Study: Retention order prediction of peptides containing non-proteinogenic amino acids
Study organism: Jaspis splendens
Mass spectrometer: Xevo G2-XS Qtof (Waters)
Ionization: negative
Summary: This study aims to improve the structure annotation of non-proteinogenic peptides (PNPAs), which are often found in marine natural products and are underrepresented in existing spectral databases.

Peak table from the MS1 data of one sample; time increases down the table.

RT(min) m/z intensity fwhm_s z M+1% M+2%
12.22 101.930 7.1e2 2 - - -
12.22 112.988 3.4e2 1 - - -
12.22 98.941 4.1e2 1 - - -
12.22 713.175 3.2e2 1 1 40 -
12.22 179.001 3.9e2 1 - - -
12.22 253.049 3.8e2 2 - - -
12.22 102.937 3.2e2 0 - - -
12.22 713.192 3.0e2 1 - - -
12.22 326.189 2.8e2 2 - - -
12.23 145.930 2.6e2 1 - - -
12.23 201.868 3.7e2 1 - - -
12.23 339.205 3.4e2 1 - - -
12.23 182.989 2.8e2 3 - - -
12.24 347.032 2.6e2 1 - - -
12.24 198.866 2.6e2 1 - - -
12.24 637.153 5.1e2 1 1 48 -
12.24 98.938 3.3e2 3 - - -
12.24 145.923 2.6e2 1 - - -
12.24 116.938 2.7e2 1 - - -
12.24 339.213 4.2e2 1 - - -
12.25 299.020 5.9e2 1 - - -
12.25 228.853 3.6e2 1 - - -
12.25 253.052 3.9e2 1 - - -
12.25 201.851 2.7e2 0 - - -
12.25 115.929 4.8e2 1 - - -
12.25 182.986 3.4e2 1 - - -
12.26 199.851 4.6e2 2 - - -
12.26 228.851 3.5e2 1 - - -
12.26 253.059 2.8e2 1 - - -
12.27 202.858 3.5e2 1 - - -
12.27 253.045 2.9e2 2 - - -
12.27 117.927 3.3e2 1 - - -
12.27 116.937 3.2e2 0 - - -
12.28 115.926 5.8e2 1 - - -
12.28 299.022 3.8e2 1 - - -
12.28 198.865 3.6e2 1 1 17 -
12.28 101.942 3.1e2 1 - - -
12.28 326.188 2.7e2 1 - - -
12.28 347.050 4.3e2 1 - - -
12.28 98.942 3.0e2 2 - - -
